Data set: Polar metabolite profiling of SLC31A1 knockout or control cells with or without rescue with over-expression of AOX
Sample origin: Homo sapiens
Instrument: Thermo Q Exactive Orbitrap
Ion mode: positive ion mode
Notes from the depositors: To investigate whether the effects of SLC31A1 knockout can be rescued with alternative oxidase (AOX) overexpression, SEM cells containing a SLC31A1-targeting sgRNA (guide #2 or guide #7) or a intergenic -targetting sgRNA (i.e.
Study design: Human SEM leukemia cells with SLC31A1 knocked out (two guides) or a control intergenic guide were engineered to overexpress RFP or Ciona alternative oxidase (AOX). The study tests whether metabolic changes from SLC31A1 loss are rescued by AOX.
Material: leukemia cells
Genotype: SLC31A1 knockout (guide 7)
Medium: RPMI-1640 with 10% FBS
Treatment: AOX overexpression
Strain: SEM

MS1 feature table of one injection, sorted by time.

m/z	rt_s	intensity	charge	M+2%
711.751	1079	3.3e5	-	-
897.751	1079	3.0e5	-	-
865.279	1079	3.0e5	-	-
970.741	1079	2.8e5	-	-
123.055	1079	2.8e5	-	-
805.755	1079	2.4e5	-	-
907.272	1079	2.4e5	-	-
980.263	1079	2.3e5	-	-
528.851	1079	2.3e5	-	-
843.295	1079	2.2e5	-	-
408.868	1079	2.1e5	-	-
762.758	1079	2.0e5	-	-
656.830	1079	1.9e5	-	-
70.754	1079	1.8e5	-	-
317.915	1079	1.7e5	-	-
413.265	1079	1.5e5	-	-
688.297	1079	1.5e5	-	-
792.789	1079	1.3e5	-	-
910.717	1080	3.3e5	-	-
601.846	1080	3.3e5	-	-
949.259	1080	2.4e5	-	-
770.306	1080	2.3e5	-	-
972.715	1080	2.2e5	-	-
686.324	1080	2.1e5	-	-
79.647	1080	1.8e5	-	-
761.788	1080	1.6e5	-	-
382.904	1080	1.6e5	-	-
606.794	1080	1.5e5	-	-
236.933	1080	1.5e5	-	-
421.900	1080	1.4e5	-	-
169.004	1080	1.4e5	-	-
208.944	1080	1.3e5	-	-
85.219	1080	9.8e4	-	-
80.085	1080	9.5e4	-	-
128.966	1082	3.7e5	-	-
802.779	1082	3.7e5	2	-
340.902	1082	3.6e5	-	-
128.938	1082	3.4e5	-	-
678.764	1082	3.3e5	-	-
848.711	1082	3.1e5	-	-
